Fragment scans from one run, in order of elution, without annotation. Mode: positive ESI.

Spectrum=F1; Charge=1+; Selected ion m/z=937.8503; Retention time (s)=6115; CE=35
m/z;I(rel)
373.3351;135
391.0778;71
417.2840;389
431.1449;142
625.5960;999
643.0623;365
685.8082;68
863.9566;86
918.9886;92
920.3285;72

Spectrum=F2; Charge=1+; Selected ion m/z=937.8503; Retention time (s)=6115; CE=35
m/z;I(rel)
373.1893;311
417.2040;568
418.0439;159
431.0620;411
625.5159;999
626.5318;802
642.3443;156
643.9179;151
685.5862;203
864.7355;174

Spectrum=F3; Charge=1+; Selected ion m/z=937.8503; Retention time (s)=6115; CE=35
m/z;I(rel)
417.1888;463
418.2444;318
431.0614;204
432.1826;224
625.6870;322
626.5709;999
627.6194;536
643.8677;175
686.6275;175
865.6686;169

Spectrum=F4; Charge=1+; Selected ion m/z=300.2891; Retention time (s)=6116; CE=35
m/z;I(rel)
282.2775;100
283.3536;999

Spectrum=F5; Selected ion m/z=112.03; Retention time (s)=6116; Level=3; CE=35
m/z;I(rel)
68.9098;999
83.9904;206

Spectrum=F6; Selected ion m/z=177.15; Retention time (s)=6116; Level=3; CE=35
m/z;I(rel)
94.9303;157
106.7904;181
120.9036;999
134.9899;427

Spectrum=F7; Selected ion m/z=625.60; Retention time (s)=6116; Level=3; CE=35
m/z;I(rel)
351.6008;34
355.0359;74
373.1946;999
389.0297;96
391.2219;477
501.2796;34

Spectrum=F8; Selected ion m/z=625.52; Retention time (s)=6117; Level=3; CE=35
m/z;I(rel)
371.3188;88
373.2704;999
391.2219;316
413.7200;259

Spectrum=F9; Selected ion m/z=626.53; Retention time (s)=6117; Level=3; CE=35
m/z;I(rel)
373.2600;999
374.2797;236
391.0510;71
414.1244;72
609.7718;32

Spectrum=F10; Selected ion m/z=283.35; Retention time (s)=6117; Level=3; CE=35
m/z;I(rel)
93.0449;774
108.9857;208
121.1664;320
123.0110;999
135.3628;492
139.0179;211
149.3139;337
153.2132;248
163.3818;235
219.2674;366

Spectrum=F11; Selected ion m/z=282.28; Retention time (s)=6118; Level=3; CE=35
m/z;I(rel)
230.8115;999
265.1269;432

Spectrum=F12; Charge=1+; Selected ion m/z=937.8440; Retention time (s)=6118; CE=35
m/z;I(rel)
373.2076;65
417.2097;119
431.2803;50
624.9645;87
625.6109;999
642.2994;65
642.9739;246
852.2758;40
863.5068;65
919.6921;46

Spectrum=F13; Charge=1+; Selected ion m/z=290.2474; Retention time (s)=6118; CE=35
m/z;I(rel)
86.0267;44
92.8627;29
111.9735;999
121.0056;73
135.1266;43
140.0819;177
153.9887;35
177.0516;138
205.1660;117
262.1724;37

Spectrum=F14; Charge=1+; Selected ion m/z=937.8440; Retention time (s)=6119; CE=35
m/z;I(rel)
373.2307;153
417.2478;172
430.9825;74
625.5151;999
626.4167;934
642.9581;243
643.8696;227
685.4944;90
863.9734;87
864.9669;227

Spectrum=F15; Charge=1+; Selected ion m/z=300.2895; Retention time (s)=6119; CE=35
m/z;I(rel)
269.0695;24
282.2697;114
283.3537;999

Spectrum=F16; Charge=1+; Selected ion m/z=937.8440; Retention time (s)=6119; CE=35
m/z;I(rel)
417.0296;167
418.1962;158
430.7939;112
432.1738;172
625.6860;374
626.5797;999
627.5247;811
643.8180;271
645.0435;249
865.9891;269

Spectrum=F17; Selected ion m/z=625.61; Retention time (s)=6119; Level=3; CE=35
m/z;I(rel)
371.2843;87
373.2855;999
390.9819;268
396.0378;37
414.3082;62
609.1840;69

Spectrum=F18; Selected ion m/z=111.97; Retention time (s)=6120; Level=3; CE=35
m/z;I(rel)
68.9282;999
70.0713;260
83.7803;414
109.3262;112

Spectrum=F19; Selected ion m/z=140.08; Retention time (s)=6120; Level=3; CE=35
m/z;I(rel)
86.1568;999

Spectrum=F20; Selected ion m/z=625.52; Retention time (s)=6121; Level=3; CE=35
m/z;I(rel)
190.6365;56
373.2059;999
388.9473;45
390.6293;33
391.3543;99
414.1287;68

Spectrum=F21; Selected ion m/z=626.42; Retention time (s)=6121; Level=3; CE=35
m/z;I(rel)
361.8982;46
372.4189;149
373.2927;999
374.2355;744
389.4780;24
390.9798;60
392.2923;55
414.0059;198
415.0239;39

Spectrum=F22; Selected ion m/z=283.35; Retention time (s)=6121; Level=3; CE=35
m/z;I(rel)
83.0323;340
85.1158;293
95.0303;324
96.7889;723
109.1218;915
111.0770;999
120.9907;346
149.0292;304
151.3291;259
163.0086;283

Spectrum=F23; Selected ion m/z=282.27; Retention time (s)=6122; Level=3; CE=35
m/z;I(rel)
86.8686;366
91.2880;508
111.1034;533
125.0134;999

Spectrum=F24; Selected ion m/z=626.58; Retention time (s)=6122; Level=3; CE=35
m/z;I(rel)
227.8807;142
363.5567;28
373.2691;999
374.1938;648
390.4938;91
391.8464;392
392.5355;31
412.8726;80
492.3472;137
610.4975;153

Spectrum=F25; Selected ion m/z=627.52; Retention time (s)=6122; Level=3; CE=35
m/z;I(rel)
356.4247;68
373.1180;363
374.3648;999
375.3815;839
385.3503;73
391.1302;55
392.2447;667
393.3653;79
416.1088;44

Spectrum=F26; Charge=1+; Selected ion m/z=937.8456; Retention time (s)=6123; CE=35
m/z;I(rel)
373.2963;64
417.1755;28
429.3448;35
625.5477;999
642.4062;62
643.0488;139
666.1253;42
863.9554;91

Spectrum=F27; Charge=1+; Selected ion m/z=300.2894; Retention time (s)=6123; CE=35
m/z;I(rel)
282.3953;156
283.3314;999

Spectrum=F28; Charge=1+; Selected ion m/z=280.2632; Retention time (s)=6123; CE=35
m/z;I(rel)
94.9601;252
106.9439;134
118.8736;148
123.0123;205
147.0559;195
189.1019;196
207.2446;649
224.2678;999
249.1600;267
263.1479;394

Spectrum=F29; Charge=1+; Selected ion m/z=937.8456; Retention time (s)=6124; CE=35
m/z;I(rel)
373.2797;76
417.0951;39
625.5409;999
626.5358;838
642.7560;157
643.5829;166
644.2484;85
666.1218;40
863.9080;57
864.8706;114

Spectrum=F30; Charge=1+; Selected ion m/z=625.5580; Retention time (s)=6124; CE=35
m/z;I(rel)
351.3149;142
369.3580;303
373.0312;173
551.5897;999
552.4453;125
565.5134;158
566.4255;86
569.2193;563
607.3406;104
608.4634;72

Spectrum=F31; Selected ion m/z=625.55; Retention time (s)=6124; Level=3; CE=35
m/z;I(rel)
189.0617;24
355.2374;24
371.2610;77
373.3448;999
390.7422;204
391.3787;146
414.1815;34
443.4341;27

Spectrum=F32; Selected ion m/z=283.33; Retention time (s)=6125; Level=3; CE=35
m/z;I(rel)
92.9721;590
96.9634;328
106.9239;235
111.0222;802
120.9514;999
123.3002;869
124.8496;343
135.0682;352
163.3017;485

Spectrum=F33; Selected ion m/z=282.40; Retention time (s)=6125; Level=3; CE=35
m/z;I(rel)
80.8552;367
94.9088;575
109.3466;193
121.0867;999
122.9827;590
135.1440;743
151.2004;298
163.2051;229
165.1868;219
255.5546;189

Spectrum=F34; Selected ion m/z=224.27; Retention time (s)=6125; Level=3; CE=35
m/z;I(rel)
90.9253;473
94.9932;948
109.2027;999
110.6160;430
132.9099;946
147.0389;561
161.0725;460
168.4745;449
178.9765;435
189.2684;778

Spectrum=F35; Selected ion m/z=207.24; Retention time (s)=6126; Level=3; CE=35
m/z;I(rel)
93.0920;77
94.9374;378
100.7812;165
107.0855;77
120.9010;123
123.1904;380
133.1042;742
147.1305;437
163.1578;208
189.1493;999

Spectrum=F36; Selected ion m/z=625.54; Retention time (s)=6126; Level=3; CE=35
m/z;I(rel)
189.1419;27
286.9832;21
371.1718;53
373.3052;999
389.3519;66
391.0316;286
414.3802;43

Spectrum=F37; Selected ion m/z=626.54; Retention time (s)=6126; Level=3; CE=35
m/z;I(rel)
291.0317;29
336.4250;126
370.1848;119
373.2412;999
374.3906;474
390.7883;171
391.6309;156
414.0330;41
469.8187;30

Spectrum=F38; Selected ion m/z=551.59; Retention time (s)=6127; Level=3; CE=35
m/z;I(rel)
297.3926;405
299.2793;887
465.3094;573
475.4423;180
479.5341;999
492.4904;351
493.4191;361
501.8769;225
519.4557;480
535.5732;985

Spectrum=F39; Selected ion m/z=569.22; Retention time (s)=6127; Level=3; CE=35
m/z;I(rel)
513.5634;999

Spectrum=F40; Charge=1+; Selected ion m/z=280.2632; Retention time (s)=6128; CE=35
m/z;I(rel)
94.8843;249
108.9230;160
123.0025;179
133.0070;194
147.0632;149
189.1638;310
207.0905;655
224.2527;999
249.1487;205
263.3272;172

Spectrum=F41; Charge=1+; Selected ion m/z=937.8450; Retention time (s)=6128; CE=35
m/z;I(rel)
373.3301;83
429.4190;25
625.4880;999
642.4871;84
643.1339;144
666.2291;45
863.9370;149

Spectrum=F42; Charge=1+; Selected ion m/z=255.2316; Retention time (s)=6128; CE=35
m/z;I(rel)
143.0444;30
157.0589;62
171.0907;63
185.0951;72
199.1226;56
219.2191;220
237.1445;999

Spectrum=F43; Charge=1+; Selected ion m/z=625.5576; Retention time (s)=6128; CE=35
m/z;I(rel)
311.2947;134
351.3018;95
368.6959;88
369.3959;336
373.1852;233
551.5181;999
552.4527;129
565.4389;237
566.4411;143
569.4307;220

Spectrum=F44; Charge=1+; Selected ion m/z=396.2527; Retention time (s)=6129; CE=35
m/z;I(rel)
135.0450;358
135.9978;141
186.9427;305
188.0518;166
283.2495;811
284.2465;999
311.1605;152
312.2041;278
313.1826;225
314.2265;131

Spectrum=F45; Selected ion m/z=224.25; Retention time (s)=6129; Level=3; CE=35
m/z;I(rel)
82.9436;456
84.0085;534
94.9782;999
109.0664;662
133.0377;503
137.0687;691
154.0462;547
161.1274;486
165.2231;511
219.5586;939

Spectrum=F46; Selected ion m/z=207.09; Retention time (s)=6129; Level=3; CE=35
m/z;I(rel)
83.1291;264
94.6611;176
101.1194;371
106.8335;377
109.1299;216
133.1475;659
189.1457;999
201.7660;88

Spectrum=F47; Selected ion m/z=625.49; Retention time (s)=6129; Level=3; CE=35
m/z;I(rel)
294.0799;24
373.1526;999
391.0588;122

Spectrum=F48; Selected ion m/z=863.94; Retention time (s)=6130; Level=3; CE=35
m/z;I(rel)
372.1601;486
373.4442;999
389.4444;197
625.7414;772

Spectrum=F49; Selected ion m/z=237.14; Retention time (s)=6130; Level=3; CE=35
m/z;I(rel)
108.9995;21
120.9434;28
122.8968;23
135.0752;62
136.9991;53
149.1479;63
163.1099;68
177.1814;29
190.9739;21
219.1687;999

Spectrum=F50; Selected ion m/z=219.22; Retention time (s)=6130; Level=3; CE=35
m/z;I(rel)
94.9421;204
107.1170;349
109.0273;240
120.8647;167
122.8715;345
135.0909;830
137.0976;220
149.0310;999
163.0246;925
177.1892;407

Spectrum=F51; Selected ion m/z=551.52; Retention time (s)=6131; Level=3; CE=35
m/z;I(rel)
299.2423;385
317.4016;111
340.0726;114
400.3903;114
465.2752;291
475.6474;144
477.4188;115
492.7344;150
501.2304;175
535.6176;999

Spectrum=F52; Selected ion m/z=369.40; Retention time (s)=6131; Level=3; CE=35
m/z;I(rel)
144.8902;133
227.1760;194
241.1645;174
255.0508;235
271.3578;160
291.5486;625
299.3380;136
313.1932;217
325.5834;159
351.3699;999

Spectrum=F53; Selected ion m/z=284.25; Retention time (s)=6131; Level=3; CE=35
m/z;I(rel)
135.0231;190
135.9710;369
161.2070;158
162.1441;264
187.0626;448
188.1496;999
201.0745;280
203.1223;146
214.2947;319
242.1135;173

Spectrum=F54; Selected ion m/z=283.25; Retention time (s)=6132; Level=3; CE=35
m/z;I(rel)
134.9911;496
149.1376;96
161.1631;175
172.9821;196
186.9886;999
201.1633;205
213.1047;57
215.0209;66
217.0053;92
255.2844;63

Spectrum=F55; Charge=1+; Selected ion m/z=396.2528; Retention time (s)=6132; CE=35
m/z;I(rel)
134.9898;307
160.9756;114
173.0217;63
187.0777;155
201.0407;81
217.1409;122
283.2579;999
293.2776;64
311.2472;285
313.3406;203

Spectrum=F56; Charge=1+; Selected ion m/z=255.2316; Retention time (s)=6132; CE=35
m/z;I(rel)
143.0233;27
156.9980;49
171.1011;92
185.0935;68
199.0428;66
219.2549;240
237.1369;999

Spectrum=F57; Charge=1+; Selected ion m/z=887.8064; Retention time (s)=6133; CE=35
m/z;I(rel)
355.2317;343
365.3102;137
371.4156;201
373.1608;886
374.2368;149
391.1783;347
575.3964;225
625.6649;999
626.5884;185
869.2723;487

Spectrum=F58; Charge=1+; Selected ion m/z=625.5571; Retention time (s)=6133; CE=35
m/z;I(rel)
311.3691;118
351.1807;209
369.3597;262
373.2427;548
391.0938;174
551.5761;999
552.2895;85
569.2878;314
606.8869;81
607.6272;115

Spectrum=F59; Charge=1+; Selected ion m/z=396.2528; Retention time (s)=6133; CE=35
m/z;I(rel)
134.9659;384
160.9919;119
187.1358;269
201.1427;104
283.2146;999
284.1913;595
311.2061;271
312.2659;104
313.2687;260
314.3192;183

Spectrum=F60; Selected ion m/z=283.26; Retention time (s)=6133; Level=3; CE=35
m/z;I(rel)
135.0526;227
148.8063;82
156.9883;98
161.0508;73
173.0263;137
187.0389;999
199.1077;158
201.1153;180
215.0621;98
253.3483;65

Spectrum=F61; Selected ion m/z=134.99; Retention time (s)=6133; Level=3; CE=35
m/z;I(rel)
92.9442;999

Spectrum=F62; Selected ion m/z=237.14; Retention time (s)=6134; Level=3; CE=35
m/z;I(rel)
109.0204;34
123.1323;38
135.0698;56
137.0317;31
149.0780;78
152.9485;26
163.1335;56
219.2248;999

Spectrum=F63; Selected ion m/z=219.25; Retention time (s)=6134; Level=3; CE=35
m/z;I(rel)
92.9851;95
94.9763;90
120.9540;254
123.0328;204
135.1443;581
137.1000;206
149.0663;999
163.0561;620
177.1113;286
191.1387;153

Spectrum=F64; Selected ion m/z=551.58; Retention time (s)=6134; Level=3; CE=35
m/z;I(rel)
298.8187;47
299.4208;230
313.4708;93
317.3186;166
432.3997;258
480.9201;163
481.6204;122
493.2354;267
535.5858;999
536.9835;180

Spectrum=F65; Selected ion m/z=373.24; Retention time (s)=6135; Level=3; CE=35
m/z;I(rel)
118.9865;113
120.9616;999
137.0376;133
152.9153;25
160.6674;31
162.0161;63
189.0413;40
261.1979;50
289.3579;29

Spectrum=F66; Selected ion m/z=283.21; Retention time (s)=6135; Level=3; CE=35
m/z;I(rel)
135.0652;515
156.9823;70
161.1236;140
173.0328;90
184.9754;69
187.1200;999
201.0924;310
213.2292;96
217.2468;101
253.0937;141

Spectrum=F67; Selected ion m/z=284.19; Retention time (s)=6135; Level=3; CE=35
m/z;I(rel)
135.1073;250
158.0968;69
160.9328;86
172.9074;88
187.0302;317
188.0806;999
201.0382;129
202.1889;96
214.1082;112
256.2693;153

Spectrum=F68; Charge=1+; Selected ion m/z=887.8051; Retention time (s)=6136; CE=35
m/z;I(rel)
371.3048;131
373.2787;999
374.3329;92
389.1887;104
390.9170;282
575.3539;124
625.5156;520
626.4014;283
635.8144;177
643.0070;84

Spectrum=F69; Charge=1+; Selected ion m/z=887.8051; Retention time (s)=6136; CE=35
m/z;I(rel)
371.2811;121
373.2706;999
374.3217;348
390.8167;171
609.0121;77
625.3923;551
626.6125;78
635.5751;106
643.2148;78
803.4901;87

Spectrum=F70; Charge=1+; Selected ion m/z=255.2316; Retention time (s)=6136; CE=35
m/z;I(rel)
143.0240;27
157.0132;42
171.1039;68
185.1162;69
199.0379;62
213.1693;27
219.1803;229
237.2370;999

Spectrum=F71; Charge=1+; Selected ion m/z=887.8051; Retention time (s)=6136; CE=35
m/z;I(rel)
373.1494;579
374.2721;392
375.1513;312
391.0060;292
391.9410;180
625.6609;675
626.4472;999
627.3716;223
636.6542;314
871.1292;174

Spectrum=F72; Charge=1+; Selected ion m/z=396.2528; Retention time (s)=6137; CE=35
m/z;I(rel)
134.9837;268
160.9871;78
173.1066;63
174.9725;54
187.1030;178
201.0753;55
217.1237;56
283.2984;999
311.1716;217
313.1918;258

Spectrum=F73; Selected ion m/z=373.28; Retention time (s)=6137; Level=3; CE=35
m/z;I(rel)
119.0394;66
120.9314;999
242.3198;119
353.1098;99

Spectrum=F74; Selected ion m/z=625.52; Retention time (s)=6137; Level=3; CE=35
m/z;I(rel)
203.1511;252
372.8634;936
373.5476;999

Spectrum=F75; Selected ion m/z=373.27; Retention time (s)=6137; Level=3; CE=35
m/z;I(rel)
118.5852;605
121.0012;999
361.9307;344

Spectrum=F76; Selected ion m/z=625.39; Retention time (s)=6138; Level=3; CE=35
m/z;I(rel)
332.8060;154
355.4697;147
373.3020;999
485.0648;209

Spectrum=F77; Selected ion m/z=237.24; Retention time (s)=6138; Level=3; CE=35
m/z;I(rel)
94.9607;22
108.9899;21
123.1062;37
135.0911;39
136.9931;28
148.9706;59
163.0444;50
177.1687;20
219.1662;999

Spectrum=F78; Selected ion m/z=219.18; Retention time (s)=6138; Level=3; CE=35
m/z;I(rel)
95.0158;102
106.8984;201
108.8797;136
120.9732;226
123.0071;213
135.1114;534
137.1268;322
149.0181;812
163.0813;999
177.1673;305

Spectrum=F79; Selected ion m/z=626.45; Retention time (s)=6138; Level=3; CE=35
m/z;I(rel)
373.3394;999
391.1390;285

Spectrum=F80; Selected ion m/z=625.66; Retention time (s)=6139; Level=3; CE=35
m/z;I(rel)
373.4775;999

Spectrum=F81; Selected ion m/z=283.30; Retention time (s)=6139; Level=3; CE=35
m/z;I(rel)
94.9402;135
135.0350;555
160.9068;108
168.9810;185
173.1904;148
182.9712;110
185.0580;122
187.0604;999
201.1070;147
244.1978;156

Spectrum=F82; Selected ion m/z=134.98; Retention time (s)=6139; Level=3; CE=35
m/z;I(rel)
106.8472;999

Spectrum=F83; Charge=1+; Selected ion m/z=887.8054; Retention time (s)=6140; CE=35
m/z;I(rel)
371.3084;276
373.3322;999
374.0970;170
391.1992;218
413.9835;113
625.7576;747
635.7026;214
642.5964;234
643.3940;179
833.4866;249

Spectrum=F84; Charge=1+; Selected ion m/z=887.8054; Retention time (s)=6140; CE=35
m/z;I(rel)
373.3267;999
374.2331;294
390.3499;86
391.1284;107
561.6528;91
625.5180;840
626.5565;291
636.6359;124
643.5504;96
680.8126;119

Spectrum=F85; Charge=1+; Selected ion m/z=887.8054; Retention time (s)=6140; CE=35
m/z;I(rel)
370.2724;200
373.1676;371
374.3299;510
375.1135;187
376.2031;127
391.2603;193
626.4070;999
627.4863;150
636.6328;175
644.3196;188

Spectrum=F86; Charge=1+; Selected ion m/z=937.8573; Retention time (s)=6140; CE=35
m/z;I(rel)
373.1517;126
417.1959;840
431.1909;514
435.0371;195
625.0540;106
625.6832;999
643.1610;219
669.3763;151
685.5741;460
863.7339;99

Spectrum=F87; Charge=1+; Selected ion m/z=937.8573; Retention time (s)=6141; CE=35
m/z;I(rel)
417.1241;999
418.1575;314
431.1154;663
432.1140;216
435.1832;124
625.5436;624
626.6409;306
642.9363;225
685.5930;224
863.9128;112

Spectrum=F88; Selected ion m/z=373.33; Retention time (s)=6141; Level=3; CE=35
m/z;I(rel)
118.6685;106
120.9906;999
153.0388;403
312.6494;192
343.1895;217
353.0840;275
355.5112;182

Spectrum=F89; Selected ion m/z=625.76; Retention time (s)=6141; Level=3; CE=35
m/z;I(rel)
373.1959;999

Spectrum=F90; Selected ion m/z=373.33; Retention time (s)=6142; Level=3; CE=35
m/z;I(rel)
118.8591;44
120.9642;999
137.0370;114
187.0565;92

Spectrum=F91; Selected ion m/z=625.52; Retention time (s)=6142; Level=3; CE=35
m/z;I(rel)
235.4637;367
373.4139;999
390.8715;872

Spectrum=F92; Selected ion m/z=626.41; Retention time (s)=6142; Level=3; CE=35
m/z;I(rel)
373.0938;321
374.4996;999

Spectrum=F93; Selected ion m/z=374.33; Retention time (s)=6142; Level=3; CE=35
m/z;I(rel)
119.1855;589
119.8272;158
121.1363;999
187.9041;297

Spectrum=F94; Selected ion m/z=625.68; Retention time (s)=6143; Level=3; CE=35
m/z;I(rel)
373.3975;999

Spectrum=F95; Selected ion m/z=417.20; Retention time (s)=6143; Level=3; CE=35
m/z;I(rel)
118.8989;72
164.8815;999
203.3109;80
205.6198;201
206.8662;88
233.0541;633
247.1903;264
257.5254;88
385.4484;243
393.2843;84

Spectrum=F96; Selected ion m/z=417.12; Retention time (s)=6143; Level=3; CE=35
m/z;I(rel)
164.9549;999
179.0448;154
180.9516;121
205.0929;640
223.3850;63
230.9718;90
233.0591;282
234.7332;74
247.3962;95
275.0599;133

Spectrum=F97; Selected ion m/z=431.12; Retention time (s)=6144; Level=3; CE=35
m/z;I(rel)
133.0424;30
162.7634;38
178.9444;999
192.8521;84
195.0497;23
220.0842;34
260.9474;35

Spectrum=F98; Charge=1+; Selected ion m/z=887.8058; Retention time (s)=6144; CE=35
m/z;I(rel)
373.2677;999
374.3607;185
391.2540;149
413.1210;141
625.5120;483
626.4060;226
627.1395;76
635.8638;87
643.2488;111
680.7847;90

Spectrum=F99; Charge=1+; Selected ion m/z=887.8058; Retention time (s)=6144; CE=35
m/z;I(rel)
373.2147;760
374.2722;788
390.2731;209
392.9573;105
625.5411;349
626.6309;999
627.5617;98
642.2299;93
643.9124;183
680.7318;90

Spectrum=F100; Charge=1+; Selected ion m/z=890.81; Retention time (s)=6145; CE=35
m/z;I(rel)
373.2705;545
374.1229;761
375.2885;756
391.7800;578
417.3749;266
590.2556;208
626.7504;919
627.5588;999
667.6473;233
682.2693;293

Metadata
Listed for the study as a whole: food metagenome, blank sample
MS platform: LTQ-FT (Thermo Fisher Scientific)
This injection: food: Pork sausage Vienna; organism: food metagenome
Dataset: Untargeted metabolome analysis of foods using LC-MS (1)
